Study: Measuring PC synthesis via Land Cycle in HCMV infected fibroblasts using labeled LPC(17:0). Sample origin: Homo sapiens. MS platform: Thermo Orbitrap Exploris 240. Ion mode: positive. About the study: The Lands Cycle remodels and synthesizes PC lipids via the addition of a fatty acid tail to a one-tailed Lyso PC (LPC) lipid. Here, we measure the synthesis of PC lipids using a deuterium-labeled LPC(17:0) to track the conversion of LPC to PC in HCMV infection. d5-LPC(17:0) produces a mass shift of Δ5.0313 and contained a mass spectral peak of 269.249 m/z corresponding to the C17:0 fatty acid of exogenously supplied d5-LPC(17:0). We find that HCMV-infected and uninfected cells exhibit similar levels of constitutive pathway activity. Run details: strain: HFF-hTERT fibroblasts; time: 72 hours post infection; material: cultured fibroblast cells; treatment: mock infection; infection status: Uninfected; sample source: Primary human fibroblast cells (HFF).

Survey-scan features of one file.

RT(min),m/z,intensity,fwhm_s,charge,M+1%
8.71,652.672,9.2e4,3,-,-
8.71,919.698,8.9e4,13,-,-
8.71,828.584,6.6e4,6,-,-
8.71,907.260,6.1e4,20,-,-
8.71,396.332,6.1e4,11,-,-
8.71,716.641,5.7e4,3,-,-
8.71,732.649,5.6e4,4,-,-
8.71,666.687,5.5e4,6,-,-
8.72,838.714,6.2e5,4,1,57
8.72,784.622,2.7e5,8,1,57
8.72,746.666,2.0e5,5,1,46
8.72,684.650,1.9e5,6,-,-
8.72,939.835,9.5e4,4,1,89
8.72,820.702,8.9e4,4,1,66
8.72,1035.628,5.9e4,6,-,-
8.72,306.277,5.6e4,25,-,-
8.73,905.669,4.9e5,8,1,50
8.73,662.572,3.0e5,6,1,57
8.73,667.527,2.2e5,5,1,56
8.73,565.519,2.1e5,4,1,45
8.73,605.512,1.9e5,4,1,42
8.73,806.603,1.6e5,6,1,35
8.73,922.659,1.5e5,8,1,69
8.73,974.660,1.0e5,6,-,-
8.73,900.658,6.7e4,9,-,-
8.74,863.698,3.9e5,9,1,55
8.75,918.695,1.4e5,13,-,-
8.75,685.654,6.2e4,8,-,-
8.76,672.629,1.1e5,6,1,54
8.76,808.667,9.7e4,7,-,-
8.76,931.685,8.2e4,8,1,65
8.77,856.679,1.8e5,11,1,57
8.77,548.504,8.9e4,4,-,-
8.77,809.670,8.3e4,4,-,-
8.77,654.619,7.0e4,4,-,-
8.77,892.760,6.3e4,7,-,-
8.78,813.684,4.5e5,18,-,-
8.78,790.656,5.9e4,20,1,64
8.79,835.667,6.8e4,14,-,-
8.79,1002.781,5.4e4,6,1,84
8.79,632.598,5.2e4,4,-,-
8.79,228.232,5.2e4,20,-,-
8.80,894.694,3.7e5,18,1,64
8.80,802.632,3.2e5,6,1,59
8.80,706.613,1.9e5,4,1,51
8.80,522.525,1.6e5,4,1,40
8.80,626.572,1.2e5,8,1,42
8.80,688.588,9.1e4,4,1,69
8.80,710.665,7.1e4,11,1,55
8.81,836.696,1.9e5,4,-,-
8.81,824.614,1.6e5,6,1,56
8.81,631.527,1.1e5,4,1,45
8.81,740.640,1.0e5,6,1,42
8.82,814.714,1.8e5,4,-,-
8.82,642.616,7.2e4,4,-,-
8.82,660.631,6.8e4,4,-,-
8.82,846.594,6.3e4,7,1,41
8.84,278.245,8.1e4,49,-,-
8.84,631.614,6.6e4,3,-,-
8.86,834.636,9.3e4,5,-,-
8.87,828.648,5.8e5,6,1,49
8.87,721.596,4.6e5,4,1,50
8.87,716.640,3.0e5,4,1,41
8.87,850.630,2.5e5,5,1,47
8.87,802.668,2.2e5,16,1,60
8.87,800.734,2.0e5,4,1,53
8.87,749.730,1.7e5,2,-,-
8.87,681.602,1.5e5,4,-,-
8.87,636.629,1.5e5,4,1,45
8.87,872.610,1.2e5,6,1,50
8.87,682.611,1.2e5,7,-,-
8.87,709.718,1.1e5,4,1,58
8.87,586.592,6.0e4,4,-,-
8.89,826.713,1.1e5,6,-,-
8.89,848.696,8.5e4,5,-,-
8.89,664.624,6.9e4,6,1,58
8.89,732.628,6.8e4,4,-,-
8.89,862.711,5.4e4,4,-,-
8.90,715.509,1.2e5,4,1,43
8.91,669.577,2.0e5,5,-,-
8.91,577.517,1.4e5,4,-,-
8.91,625.540,1.2e5,4,1,46
8.91,555.534,1.0e5,4,-,-
8.91,464.373,1.0e5,8,-,-
8.91,810.637,9.5e4,9,-,-
8.91,1037.634,6.7e4,4,-,-
8.92,663.495,1.8e5,5,1,48
8.92,846.684,1.5e5,11,-,-
8.92,1295.146,1.4e5,4,-,-
8.92,819.722,1.2e5,9,-,-
8.92,537.523,1.2e5,3,-,-
8.92,695.611,1.0e5,5,-,-
8.92,724.645,8.9e4,6,-,-
8.92,794.760,7.8e4,4,-,-
8.92,762.734,6.9e4,6,-,-
8.92,264.269,5.1e4,4,-,-
8.93,696.608,4.3e5,4,1,45
8.93,612.608,3.3e5,3,1,32
8.93,686.585,2.1e5,4,1,47
8.93,692.637,1.0e5,4,-,-
8.93,714.619,9.0e4,5,-,-
8.93,728.568,7.4e4,6,-,-
8.94,674.626,5.8e5,5,1,43
8.94,692.666,2.1e5,6,1,51
8.94,774.749,2.0e5,5,-,-
8.94,1318.231,1.9e5,3,1,83
8.94,738.599,1.8e5,4,1,51
8.94,789.762,1.1e5,5,1,41
8.94,732.581,9.2e4,4,-,-
8.94,876.684,6.6e4,10,-,-
8.94,688.642,6.3e4,4,-,-
8.94,566.570,5.6e4,5,-,-
8.94,602.447,5.1e4,15,-,-
8.95,1267.149,6.1e5,3,1,96
8.95,707.703,2.6e5,5,1,47
8.95,852.684,2.4e5,8,-,-
8.95,920.710,2.0e5,20,-,-
8.95,1244.059,1.8e5,5,1,61
8.95,750.558,1.8e5,6,1,52
8.95,761.731,1.7e5,4,-,-
8.95,663.534,1.5e5,5,1,44
8.95,793.757,1.3e5,4,-,-
8.95,854.662,1.3e5,5,1,46
8.95,721.718,1.3e5,4,1,45
8.95,733.699,1.2e5,5,-,-
8.95,882.695,1.1e5,11,1,46
8.95,766.656,9.8e4,9,1,69
8.95,420.319,8.5e4,11,-,-
8.95,665.569,8.0e4,14,-,-
8.95,663.611,7.6e4,8,-,-
8.95,693.640,7.5e4,3,-,-
8.95,944.711,6.6e4,9,-,-
8.96,687.515,5.4e5,4,1,39
8.96,597.545,3.5e5,4,1,48
8.96,829.716,3.0e5,8,1,57
8.96,677.486,2.1e5,4,-,-
8.96,755.502,2.0e5,5,1,33
8.96,892.677,1.7e5,8,-,-
8.96,704.505,1.6e5,3,-,-
8.96,681.500,1.4e5,2,-,-
8.96,613.182,1.2e5,11,-,-
8.96,749.485,1.2e5,4,-,-
8.96,816.648,1.0e5,14,-,-
8.96,817.472,6.0e4,4,-,-
8.96,660.592,5.5e4,10,-,-
8.97,742.673,6.1e5,4,1,38
8.97,635.501,5.9e5,5,1,42
8.97,670.635,5.4e5,3,1,38
8.97,656.583,4.6e5,8,1,46
8.97,756.689,3.1e5,4,1,34
8.97,828.684,2.5e5,8,1,50
8.97,1211.109,2.2e5,2,1,90
8.97,696.650,1.6e5,4,1,55
8.97,628.586,1.6e5,4,1,37
8.97,660.614,1.4e5,17,1,47
8.97,744.708,1.3e5,8,-,-
8.97,1009.805,1.3e5,4,1,79
8.97,763.731,9.4e4,4,-,-
8.97,393.291,9.4e4,11,-,-
8.97,784.719,9.3e4,3,-,-
8.97,786.680,9.2e4,2,-,-
8.97,679.431,9.0e4,4,-,-
8.97,451.361,8.5e4,11,-,-
8.97,874.654,8.5e4,9,-,-
8.97,410.348,8.3e4,8,-,-
8.97,780.551,8.2e4,4,-,-
8.97,824.698,7.7e4,4,-,-
8.97,852.646,7.0e4,11,1,62
8.97,793.674,6.8e4,9,-,-
8.97,811.603,6.2e4,7,-,-
8.97,877.687,5.9e4,9,-,-
8.97,335.279,5.9e4,9,-,-
8.97,766.581,5.7e4,12,-,-
8.98,853.687,1.0e5,9,-,-
8.98,685.517,7.1e4,4,-,-
8.98,722.598,6.3e4,3,-,-
8.98,659.582,6.2e4,4,-,-
8.98,435.322,6.0e4,9,-,-
8.98,586.592,6.0e4,3,-,-
8.99,921.714,9.9e4,20,-,-
8.99,680.703,9.8e4,4,-,-
8.99,546.360,5.4e4,36,-,-
9.00,619.491,2.8e5,24,-,-
9.00,682.670,9.5e4,3,-,-
9.00,868.760,7.2e4,5,-,-
9.01,603.533,1.2e5,6,1,46
9.01,563.540,8.8e4,4,-,-
9.02,664.588,4.5e5,4,1,43
9.02,748.682,2.8e5,4,1,62
9.02,669.543,2.8e5,5,1,49
9.02,606.618,1.7e5,4,1,48
9.02,878.700,1.3e5,14,1,52
9.02,424.218,6.8e4,26,-,-
9.03,624.629,4.4e5,4,1,43
9.03,339.289,1.5e5,8,-,-
9.03,646.611,1.0e5,4,1,39
9.03,725.749,7.9e4,4,-,-
9.03,768.690,7.5e4,3,-,-
9.03,623.561,5.2e4,3,-,-
9.04,674.646,4.0e5,5,1,51
